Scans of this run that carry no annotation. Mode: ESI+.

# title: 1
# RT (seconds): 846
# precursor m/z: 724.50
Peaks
703.194:100; 499.107:65;
704.196:52; 705.196:30;
526.232:28; 701.251:26;
715.325:23; 717.314:20;
705.318:19; 721.341:17;
500.107:17; 488.272:17;
527.245:17; 703.334:17;
707.432:17; 708.388:17;
722.371:17; 720.409:16
//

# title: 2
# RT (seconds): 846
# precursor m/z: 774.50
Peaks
765.393:100; 488.279:90;
772.455:86; 561.379:63;
759.389:61; 763.173:61;
472.303:54; 694.127:53;
526.242:52; 473.307:49;
759.227:47; 760.157:46;
120.083:42; 758.217:41;
385.348:41; 757.457:40;
489.276:39; 759.563:38
//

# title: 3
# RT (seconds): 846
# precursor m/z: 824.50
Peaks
488.274:100; 809.394:45;
526.229:41; 806.747:31;
120.081:31; 804.463:29;
779.418:25; 489.284:25;
819.455:24; 527.235:22;
821.428:22; 816.474:22;
801.431:22; 159.089:21;
414.301:20; 762.892:20;
490.275:20; 807.268:20
//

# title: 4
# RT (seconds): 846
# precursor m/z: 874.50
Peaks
432.312:100; 414.302:98;
450.323:77; 415.305:30;
433.318:27; 451.325:20;
488.278:14; 339.268:7;
489.279:5; 855.519:5;
472.299:5; 868.434:4;
120.081:4; 859.455:4;
853.431:4; 526.237:4;
159.091:3; 854.179:3
//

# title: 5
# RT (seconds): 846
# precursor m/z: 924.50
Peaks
488.277:100; 489.283:41;
472.305:33; 900.642:27;
921.612:18; 432.312:18;
433.315:18; 415.304:17;
450.323:15; 490.282:14;
901.646:13; 414.301:13;
451.326:13; 922.623:12;
473.307:11; 899.640:7;
902.642:4; 491.278:4
//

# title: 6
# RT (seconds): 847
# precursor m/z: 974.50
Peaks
526.229:100; 510.256:47;
959.574:42; 960.565:41;
527.232:32; 488.269:26;
528.229:23; 950.617:18;
970.845:17; 414.296:15;
961.569:15; 511.254:15;
971.480:15; 968.492:13;
657.231:13; 953.319:13;
970.638:12; 970.531:12
//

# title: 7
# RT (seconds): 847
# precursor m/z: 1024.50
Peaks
1013.500:100; 488.274:65;
949.603:56; 1015.496:50;
1008.499:42; 657.237:41;
1014.526:38; 526.234:37;
1009.576:33; 414.301:33;
1008.078:32; 416.214:28;
1005.481:28; 1016.522:27;
366.144:27; 1006.491:26;
1001.542:25; 1014.471:24
//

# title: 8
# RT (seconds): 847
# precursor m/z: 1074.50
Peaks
633.259:100; 488.276:63;
1071.490:47; 657.232:37;
366.143:36; 1068.548:34;
1067.556:33; 1055.494:32;
1057.470:31; 526.234:30;
416.218:29; 1072.490:27;
1063.682:26; 414.301:26;
634.261:26; 1074.490:26;
1053.555:25; 1053.145:24
//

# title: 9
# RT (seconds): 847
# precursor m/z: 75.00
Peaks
59.049:100; 53.002:15;
69.045:11; 53.039:9;
72.044:8; 61.028:8;
65.042:8; 60.053:7;
56.049:7; 70.067:7;
55.054:5; 60.080:4;
57.036:4; 72.079:3;
58.064:3
//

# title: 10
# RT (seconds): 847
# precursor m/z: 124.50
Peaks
118.086:100; 58.066:85;
59.050:55; 65.038:34;
59.072:28; 81.070:22;
91.056:22; 93.056:21;
109.079:19; 73.065:18;
119.090:17; 107.076:16;
97.077:16; 106.065:16;
108.082:14; 114.091:13;
69.071:13; 109.013:12
//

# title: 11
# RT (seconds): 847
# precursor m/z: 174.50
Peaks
158.153:100; 149.022:39;
133.065:28; 135.042:22;
170.096:20; 117.061:20;
162.118:17; 137.066:17;
142.063:16; 107.048:14;
130.073:12; 171.146:12;
163.065:12; 77.039:12;
91.051:12; 92.053:11;
83.084:10; 129.064:10
//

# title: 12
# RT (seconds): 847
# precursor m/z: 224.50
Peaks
205.154:100; 149.021:73;
141.000:44; 220.180:40;
158.029:37; 77.038:32;
214.087:28; 93.069:27;
175.147:27; 151.108:26;
219.170:26; 206.160:26;
177.126:24; 159.064:23;
211.170:23; 193.160:23;
119.084:21; 145.102:21
//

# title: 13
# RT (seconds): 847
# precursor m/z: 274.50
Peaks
149.024:100; 150.027:12;
256.265:7; 254.212:7;
205.085:6; 201.045:6;
256.295:5; 121.029:4;
57.069:4; 239.163:3;
221.154:3; 270.282:3;
251.211:2
//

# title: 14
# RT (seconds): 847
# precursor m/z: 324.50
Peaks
318.303:100; 162.056:52;
256.263:27; 319.305:24;
85.028:18; 315.131:11;
295.226:10; 261.184:10;
283.188:9; 269.128:9;
321.136:9; 312.331:9;
203.092:9; 317.116:8;
277.220:8; 320.299:8;
321.260:8; 133.099:7
//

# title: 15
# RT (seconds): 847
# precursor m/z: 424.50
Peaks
414.300:100; 415.306:59;
339.270:47; 321.260:30;
201.164:18; 215.181:17;
340.275:16; 158.082:14;
416.311:13; 175.148:11;
161.134:9; 322.262:9;
76.039:8; 189.164:8;
238.146:7; 149.133:7;
147.118:7; 177.128:7
//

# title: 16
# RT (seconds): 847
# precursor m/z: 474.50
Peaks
414.299:100; 415.305:59;
472.302:55; 432.309:37;
450.319:26; 433.314:22;
339.268:20; 451.324:14;
416.308:13; 321.258:11;
340.272:8; 201.163:7;
464.282:6; 215.180:5;
158.081:5; 434.318:5;
322.262:5; 175.149:4
//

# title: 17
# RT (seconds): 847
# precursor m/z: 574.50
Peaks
464.284:100; 465.289:33;
483.121:32; 526.232:24;
510.261:19; 500.306:19;
517.336:16; 466.284:15;
565.302:14; 555.289:12;
557.277:12; 571.298:11;
527.231:9; 558.287:9;
339.271:9; 499.325:9;
569.280:9; 501.315:9
//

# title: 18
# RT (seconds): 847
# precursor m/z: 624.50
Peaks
299.137:100; 601.266:50;
610.183:48; 355.068:39;
526.233:37; 429.161:31;
611.183:27; 300.139:27;
520.248:25; 612.178:23;
527.236:21; 427.148:20;
609.327:19; 383.325:19;
613.293:18; 401.338:17;
615.304:15; 605.323:15
//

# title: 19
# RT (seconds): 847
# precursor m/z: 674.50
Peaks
671.214:100; 655.273:96;
651.343:93; 526.231:49;
657.232:39; 665.248:39;
672.212:39; 529.213:39;
653.342:31; 656.279:30;
315.117:29; 652.354:27;
528.235:26; 511.197:23;
629.225:21; 663.273:20;
658.122:19; 429.088:18
//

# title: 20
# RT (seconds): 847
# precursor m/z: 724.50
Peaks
703.204:100; 499.112:69;
704.200:44; 526.232:22;
500.123:20; 705.216:20;
717.245:19; 703.342:18;
718.221:17; 719.224:17;
701.226:16; 715.334:15;
717.350:14; 721.370:12;
510.255:12; 701.329:11;
481.110:11; 702.201:10
//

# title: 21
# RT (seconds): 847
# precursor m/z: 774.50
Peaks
772.444:100; 488.279:99;
765.364:84; 526.227:66;
767.382:54; 472.292:52;
414.303:48; 763.412:48;
758.408:48; 120.078:44;
527.240:42; 751.370:41;
302.217:39; 159.091:38;
432.315:38; 755.396:38;
759.356:34; 760.209:32
//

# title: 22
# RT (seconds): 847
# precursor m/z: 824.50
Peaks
488.275:100; 526.233:36;
120.079:28; 159.091:24;
815.448:24; 809.393:23;
489.279:22; 472.306:22;
129.101:20; 817.459:20;
822.706:20; 811.412:20;
804.484:19; 527.240:18;
627.342:18; 819.432:18;
414.294:18; 817.404:17
//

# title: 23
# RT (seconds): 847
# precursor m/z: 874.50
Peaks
432.309:100; 414.298:87;
450.321:78; 433.314:45;
415.302:30; 451.323:21;
488.275:13; 339.267:5;
489.281:4; 472.299:4;
526.227:4; 855.556:4;
120.081:3; 159.089:3;
452.322:3; 866.899:2;
854.419:2; 855.709:2
//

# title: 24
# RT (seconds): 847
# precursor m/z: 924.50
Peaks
488.275:100; 489.278:47;
472.300:37; 900.638:32;
415.301:21; 921.614:21;
433.312:19; 901.638:17;
490.277:17; 432.308:14;
450.318:14; 414.297:14;
922.619:14; 451.324:14;
473.305:13; 899.637:6;
902.638:5; 491.274:5
//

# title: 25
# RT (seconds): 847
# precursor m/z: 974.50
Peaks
526.233:100; 959.559:46;
510.260:43; 527.239:31;
960.560:30; 528.232:25;
488.278:18; 511.259:14;
950.608:12; 951.616:11;
971.881:9; 972.039:9;
970.635:9; 414.300:9;
969.780:9; 432.308:8;
970.761:8; 970.268:8
//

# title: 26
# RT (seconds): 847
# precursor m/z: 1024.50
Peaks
1013.498:100; 1014.491:78;
949.608:59; 1015.514:57;
1006.726:38; 416.211:30;
488.275:29; 526.235:28;
414.297:26; 1008.628:24;
1004.494:21; 1017.318:21;
1007.947:21; 366.140:20;
1015.256:20; 1020.471:19;
1016.498:19; 1008.444:18
//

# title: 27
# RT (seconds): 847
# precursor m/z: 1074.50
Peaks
633.248:100; 488.273:68;
1071.449:65; 1072.448:53;
366.138:35; 416.209:35;
1066.412:34; 1055.515:32;
634.247:32; 1065.413:29;
1044.226:29; 1057.557:29;
1063.280:28; 1045.608:28;
526.234:27; 1063.716:27;
1056.495:27; 1067.444:26
//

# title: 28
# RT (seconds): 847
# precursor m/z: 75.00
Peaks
59.048:100; 61.031:22;
69.044:14; 53.002:13;
70.067:10; 53.038:7;
60.080:6; 72.080:3;
56.964:3; 56.044:3;
51.024:3; 73.064:2;
60.041:2; 57.059:2
//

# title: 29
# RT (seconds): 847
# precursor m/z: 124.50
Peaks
58.064:100; 118.087:93;
59.049:49; 72.080:39;
65.037:25; 73.064:25;
121.030:17; 59.072:16;
77.038:15; 109.017:14;
55.053:14; 84.958:11;
91.055:11; 93.064:10;
121.088:9; 89.058:8;
79.054:7; 114.090:7
//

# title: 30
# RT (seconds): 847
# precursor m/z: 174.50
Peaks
158.152:100; 149.021:38;
150.029:25; 133.063:25;
130.062:21; 163.112:17;
69.069:17; 170.096:17;
135.044:17; 107.051:16;
151.103:15; 133.030:15;
158.097:15; 163.037:14;
103.046:14; 93.065:14;
123.113:13; 139.077:13
//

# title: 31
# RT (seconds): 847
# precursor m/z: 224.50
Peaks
149.022:100; 205.161:82;
140.999:47; 175.149:46;
214.091:45; 165.052:42;
158.027:40; 81.069:39;
220.181:38; 95.084:31;
211.167:30; 189.059:30;
55.053:28; 177.128:27;
222.114:26; 206.162:26;
193.160:25; 77.037:23
//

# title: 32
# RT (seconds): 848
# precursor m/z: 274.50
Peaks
149.024:100; 150.027:11;
205.088:7; 201.047:5;
256.298:5; 57.071:5;
256.268:4; 270.279:4;
254.209:3; 230.247:3;
271.287:3; 268.193:3;
239.169:3; 135.119:3;
88.076:2; 208.200:2;
217.100:2; 121.027:2
//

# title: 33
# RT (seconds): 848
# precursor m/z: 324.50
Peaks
318.299:100; 162.054:43;
256.265:32; 319.302:22;
321.258:17; 85.027:13;
315.140:12; 269.129:10;
240.230:9; 283.188:8;
301.143:8; 300.303:7;
245.187:7; 317.121:7;
259.160:7; 163.059:7;
305.168:6; 242.246:6
//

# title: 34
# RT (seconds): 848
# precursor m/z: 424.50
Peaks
414.297:100; 415.304:90;
339.266:63; 321.256:40;
340.271:24; 201.162:23;
215.178:19; 416.305:17;
158.080:16; 175.147:14;
322.260:11; 161.131:11;
189.162:11; 147.115:9;
159.116:9; 149.131:8;
76.038:8; 133.100:8
//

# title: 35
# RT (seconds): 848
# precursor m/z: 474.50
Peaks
414.299:100; 472.304:63;
415.305:58; 432.310:41;
433.316:26; 450.321:25;
339.270:23; 451.326:13;
321.259:13; 416.306:13;
340.272:8; 201.164:8;
215.180:6; 464.282:6;
158.081:6; 434.317:5;
175.147:4; 322.263:4
//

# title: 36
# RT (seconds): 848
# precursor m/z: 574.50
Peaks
464.286:100; 465.287:29;
483.124:28; 526.239:27;
517.337:17; 510.258:16;
500.310:14; 557.287:11;
565.297:10; 567.290:10;
555.300:9; 484.124:9;
562.208:8; 556.289:8;
482.294:7; 466.290:7;
566.318:7; 339.273:7
//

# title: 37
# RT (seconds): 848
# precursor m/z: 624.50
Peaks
610.185:100; 299.140:68;
611.182:64; 355.070:61;
601.270:49; 526.234:48;
464.282:44; 612.183:43;
401.344:39; 383.329:36;
415.320:35; 397.308:34;
613.393:29; 597.286:27;
602.159:26; 356.072:25;
429.163:25; 520.247:24
//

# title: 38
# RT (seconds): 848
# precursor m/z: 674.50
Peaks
655.277:100; 651.350:91;
671.214:64; 526.238:47;
656.279:43; 672.216:41;
652.370:40; 653.337:39;
657.266:35; 529.207:32;
315.115:28; 665.253:28;
666.245:21; 528.228:20;
654.342:18; 658.380:17;
661.309:17; 467.128:14
//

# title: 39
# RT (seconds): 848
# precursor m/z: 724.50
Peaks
703.200:100; 499.114:59;
472.303:29; 704.207:28;
705.223:26; 701.235:23;
718.200:23; 705.331:22;
526.239:22; 717.325:22;
719.221:20; 703.336:20;
715.341:18; 713.343:15;
707.359:15; 707.404:14;
710.344:14; 716.185:13
//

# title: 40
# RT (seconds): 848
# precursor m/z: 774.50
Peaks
772.449:100; 765.350:93;
488.278:85; 758.379:80;
526.222:49; 302.212:45;
561.376:41; 759.565:40;
472.303:40; 767.303:39;
766.414:37; 770.048:36;
764.277:36; 757.321:36;
159.089:34; 760.209:33;
758.568:33; 562.383:31
//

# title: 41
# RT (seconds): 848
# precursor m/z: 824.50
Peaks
488.277:100; 526.238:53;
803.306:45; 809.374:45;
120.079:43; 129.102:38;
821.031:38; 819.423:36;
805.414:36; 159.089:36;
810.433:35; 808.421:34;
804.304:33; 804.460:32;
801.956:32; 811.402:29;
816.413:28; 818.412:28
//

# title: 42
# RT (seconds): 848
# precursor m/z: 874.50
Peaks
432.309:100; 414.298:86;
450.319:72; 415.306:26;
433.314:24; 451.325:20;
488.275:10; 854.430:5;
339.268:4; 472.298:4;
853.403:3; 489.282:3;
120.080:3; 870.409:2;
526.221:2; 853.797:2;
159.092:2; 855.383:2
//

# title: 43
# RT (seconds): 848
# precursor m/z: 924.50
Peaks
488.277:100; 489.282:38;
472.304:29; 900.641:24;
921.619:15; 490.279:15;
414.300:14; 899.642:14;
433.314:13; 450.323:13;
415.307:12; 901.645:12;
432.312:12; 451.327:10;
473.309:10; 922.626:9;
491.280:4; 902.642:4
//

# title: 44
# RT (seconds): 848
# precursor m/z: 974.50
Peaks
526.236:100; 527.232:46;
510.261:40; 959.571:30;
960.578:25; 528.237:24;
488.272:22; 972.055:13;
511.265:13; 970.458:13;
414.298:12; 951.620:11;
450.323:11; 950.601:11;
432.312:11; 970.614:10;
966.465:10; 961.601:10
//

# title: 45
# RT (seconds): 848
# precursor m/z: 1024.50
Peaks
1013.497:100; 1014.497:68;
488.274:38; 949.612:32;
1015.509:29; 416.214:28;
526.233:28; 1016.504:21;
1012.455:21; 1006.535:21;
1006.785:20; 414.302:20;
1005.528:19; 366.141:19;
657.235:19; 1005.293:18;
1006.623:18; 1011.409:18
//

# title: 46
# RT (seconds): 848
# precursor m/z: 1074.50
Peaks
488.277:100; 633.247:87;
1071.473:59; 1055.510:44;
416.212:37; 1067.518:36;
450.317:36; 1052.565:35;
366.138:34; 1057.482:33;
634.259:31; 526.234:31;
1062.700:30; 657.218:30;
1063.475:27; 414.301:27;
1068.881:26; 1047.990:26
//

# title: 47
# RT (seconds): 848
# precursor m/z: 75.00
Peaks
59.048:100; 53.001:16;
61.027:10; 53.037:8;
70.063:7; 60.079:6;
72.079:5; 55.053:4;
65.038:4; 60.055:3;
60.044:3; 69.042:2;
68.047:2
//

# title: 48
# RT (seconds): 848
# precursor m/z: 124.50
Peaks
118.085:100; 58.064:46;
59.049:34; 121.027:22;
73.064:21; 119.090:17;
91.052:16; 59.072:15;
65.038:15; 80.048:14;
117.069:13; 106.062:13;
72.080:13; 77.037:9;
93.065:8; 114.092:8;
122.095:7; 116.048:7
//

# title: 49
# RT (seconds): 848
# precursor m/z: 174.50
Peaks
158.152:100; 149.023:26;
115.054:25; 135.044:21;
163.036:20; 81.070:20;
150.026:19; 172.113:17;
165.071:17; 143.083:16;
141.095:16; 135.097:16;
159.154:16; 91.051:16;
84.958:15; 107.082:15;
161.098:15; 73.064:13
//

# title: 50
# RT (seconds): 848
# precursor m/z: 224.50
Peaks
149.024:100; 205.161:88;
141.000:59; 158.030:59;
159.069:44; 129.066:41;
220.182:37; 214.091:37;
95.086:34; 119.085:31;
91.055:29; 217.108:29;
175.152:28; 109.103:27;
55.054:27; 211.169:27;
165.057:27; 210.186:26
//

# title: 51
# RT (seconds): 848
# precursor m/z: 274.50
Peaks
149.024:100; 150.027:13;
121.030:8; 57.071:6;
201.051:6; 205.086:4;
254.208:4; 256.265:4;
256.298:4; 203.112:3;
161.096:3; 270.276:3;
81.070:3; 171.131:3;
88.076:3; 163.112:3;
121.098:3; 183.034:2
//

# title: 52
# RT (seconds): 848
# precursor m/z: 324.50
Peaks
318.299:100; 256.264:36;
162.053:29; 319.304:20;
321.260:12; 85.028:9;
315.131:9; 269.124:9;
211.149:7; 285.190:7;
277.217:7; 307.127:7;
257.267:7; 255.111:7;
311.238:6; 131.084:6;
133.094:6; 306.154:6
//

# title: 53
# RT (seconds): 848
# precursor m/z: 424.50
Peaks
414.297:100; 415.303:60;
339.267:48; 321.257:28;
201.162:18; 416.307:17;
215.177:14; 158.080:13;
340.271:13; 175.147:11;
161.131:9; 322.259:8;
238.142:8; 189.162:7;
76.038:6; 135.116:6;
147.116:6; 149.132:6
//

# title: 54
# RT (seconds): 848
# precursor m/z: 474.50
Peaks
414.299:100; 472.302:69;
415.304:58; 432.310:43;
450.321:28; 433.315:26;
339.268:23; 451.326:14;
416.307:14; 321.258:13;
340.271:9; 201.163:7;
434.315:7; 464.282:6;
158.080:5; 215.179:5;
322.261:4; 175.148:4
//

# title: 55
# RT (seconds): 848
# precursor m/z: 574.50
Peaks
464.284:100; 483.120:34;
465.287:28; 526.233:26;
569.301:22; 510.256:22;
555.313:16; 571.313:14;
500.309:13; 499.317:12;
557.305:12; 565.287:12;
558.280:11; 559.282:10;
522.148:10; 559.359:10;
517.337:10; 511.265:9
//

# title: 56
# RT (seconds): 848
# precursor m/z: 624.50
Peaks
299.137:100; 610.180:94;
526.226:53; 601.260:48;
355.069:48; 611.182:43;
612.186:31; 613.400:31;
401.338:28; 383.326:28;
415.317:26; 527.236:25;
602.269:25; 520.253:25;
609.319:23; 221.083:22;
613.301:21; 397.313:21
//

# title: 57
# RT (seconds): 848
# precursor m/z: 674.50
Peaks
655.277:100; 651.352:74;
671.209:61; 526.233:50;
656.277:46; 657.259:39;
652.352:30; 672.210:26;
653.343:25; 527.239:25;
665.244:22; 529.212:22;
315.097:17; 666.261:17;
654.352:16; 528.228:14;
629.231:13; 467.122:12
//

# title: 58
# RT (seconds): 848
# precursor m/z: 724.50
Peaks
703.200:100; 499.106:50;
526.235:37; 717.342:35;
704.206:30; 705.336:27;
702.207:24; 715.313:21;
488.282:21; 703.327:20;
718.207:20; 721.306:18;
718.404:17; 707.329:17;
472.306:16; 701.221:16;
704.344:13; 719.207:13
//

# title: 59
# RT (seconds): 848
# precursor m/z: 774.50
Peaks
488.271:100; 772.456:77;
526.234:75; 772.941:62;
765.403:59; 764.395:40;
762.207:38; 385.349:36;
329.151:36; 760.241:34;
120.081:34; 763.081:33;
472.299:31; 768.380:30;
758.224:30; 86.096:29;
414.303:29; 129.101:29
//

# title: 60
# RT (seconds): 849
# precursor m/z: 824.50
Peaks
488.275:100; 809.389:60;
526.237:48; 120.080:39;
159.091:37; 804.498:34;
86.096:32; 803.282:31;
804.403:28; 819.419:26;
763.394:26; 811.454:25;
129.103:24; 816.457:23;
70.065:22; 807.483:22;
783.427:22; 818.419:22
//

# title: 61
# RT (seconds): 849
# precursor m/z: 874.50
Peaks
432.310:100; 414.299:89;
450.322:79; 415.303:24;
451.325:22; 433.316:21;
488.276:14; 339.265:5;
526.232:5; 866.482:4;
489.282:4; 472.303:3;
120.079:3; 853.426:3;
860.509:3; 159.092:3;
490.278:3; 129.101:2
//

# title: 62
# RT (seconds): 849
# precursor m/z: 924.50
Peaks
488.275:100; 472.302:39;
489.281:36; 900.639:32;
921.618:23; 414.298:21;
432.310:19; 433.315:18;
415.301:18; 450.320:17;
901.635:15; 490.275:15;
922.622:14; 451.324:14;
473.306:14; 899.627:9;
902.635:6; 434.316:4
//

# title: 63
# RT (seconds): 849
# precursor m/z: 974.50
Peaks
526.236:100; 510.260:39;
527.240:37; 959.578:32;
960.569:26; 488.275:23;
528.236:22; 511.263:17;
414.298:16; 432.309:15;
961.580:15; 972.085:14;
450.323:11; 962.570:10;
416.218:10; 953.535:9;
969.215:9; 963.608:9
//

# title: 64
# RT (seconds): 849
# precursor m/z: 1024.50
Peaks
1013.507:100; 1014.513:67;
488.278:61; 949.615:60;
1015.519:58; 1008.575:42;
1009.518:41; 1006.648:40;
657.233:39; 414.304:37;
1008.200:34; 1008.088:34;
416.219:33; 950.631:31;
1011.318:30; 526.239:30;
951.643:30; 366.139:28
//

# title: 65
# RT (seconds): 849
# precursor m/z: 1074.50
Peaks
1071.458:100; 633.259:88;
488.279:77; 1055.500:66;
657.239:61; 1067.532:60;
1051.561:51; 1059.493:47;
366.144:45; 526.229:45;
416.216:42; 634.266:39;
1057.504:37; 1071.262:37;
1067.079:36; 1068.586:36;
414.302:35; 1065.497:33
//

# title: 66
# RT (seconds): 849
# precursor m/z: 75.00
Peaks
59.049:100; 61.034:14;
69.042:14; 53.037:11;
60.078:10; 53.001:9;
73.067:6; 58.066:5;
51.023:5; 72.075:4;
57.025:4; 55.054:4;
73.084:3; 70.063:3;
60.045:3
//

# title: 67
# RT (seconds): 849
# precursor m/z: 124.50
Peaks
118.084:100; 59.048:52;
58.063:47; 65.038:34;
120.077:33; 72.079:19;
122.092:19; 114.089:18;
79.052:18; 77.036:17;
121.025:17; 73.063:15;
91.050:15; 84.959:14;
109.014:13; 107.071:12;
70.064:12; 117.059:11
//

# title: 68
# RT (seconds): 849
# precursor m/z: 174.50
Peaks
158.154:100; 149.022:39;
170.095:29; 135.104:25;
153.081:25; 130.066:24;
135.047:23; 102.091:22;
171.092:21; 149.110:20;
133.062:19; 84.959:19;
77.038:18; 131.085:16;
145.067:15; 57.070:15;
93.062:14; 163.040:14
//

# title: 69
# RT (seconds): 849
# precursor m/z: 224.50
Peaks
205.160:100; 149.024:79;
158.029:55; 159.065:55;
175.149:45; 141.002:44;
214.090:44; 220.184:44;
177.126:37; 207.168:34;
129.068:28; 91.056:28;
77.039:28; 111.116:26;
217.103:26; 95.086:25;
193.157:25; 211.168:23
//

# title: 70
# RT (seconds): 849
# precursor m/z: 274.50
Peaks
149.023:100; 150.026:7;
205.087:7; 256.294:6;
201.046:4; 121.027:4;
266.159:4; 251.128:3;
256.263:2; 253.156:2;
255.167:2; 270.283:2;
181.092:2; 207.169:2
//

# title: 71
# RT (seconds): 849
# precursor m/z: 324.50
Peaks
318.297:100; 256.260:29;
162.052:26; 319.300:18;
277.213:14; 269.131:13;
285.194:10; 301.156:9;
295.221:8; 133.101:8;
315.138:8; 163.145:7;
305.210:7; 283.181:7;
321.244:7; 85.026:6;
310.178:6; 307.199:6
//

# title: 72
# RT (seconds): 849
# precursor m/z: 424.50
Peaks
414.297:100; 415.302:55;
339.266:44; 321.256:28;
201.163:18; 215.177:13;
158.080:13; 340.271:13;
416.306:12; 175.146:10;
322.258:10; 161.131:9;
189.162:7; 147.115:7;
76.038:7; 149.131:6;
238.143:6; 159.114:6
//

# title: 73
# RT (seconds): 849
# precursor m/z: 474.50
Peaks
414.299:100; 415.304:67;
472.304:46; 432.310:39;
433.316:26; 450.321:25;
339.268:21; 416.309:18;
451.327:14; 321.257:13;
340.272:10; 201.164:7;
434.319:7; 215.178:6;
158.081:5; 322.261:5;
467.351:4; 175.148:4
//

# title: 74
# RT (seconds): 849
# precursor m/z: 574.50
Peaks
464.282:100; 483.116:43;
526.227:35; 465.282:34;
510.257:29; 569.304:22;
500.303:21; 517.325:19;
555.307:18; 554.344:15;
559.292:15; 518.329:15;
484.123:13; 482.291:12;
339.270:11; 522.142:11;
466.283:11; 548.307:11
//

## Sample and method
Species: Homo sapiens
MS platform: TripleTOF 5600+
Method: SWATH positive mode
Clinical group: NASH with hepatocellular carcinoma
Material: serum
Dataset: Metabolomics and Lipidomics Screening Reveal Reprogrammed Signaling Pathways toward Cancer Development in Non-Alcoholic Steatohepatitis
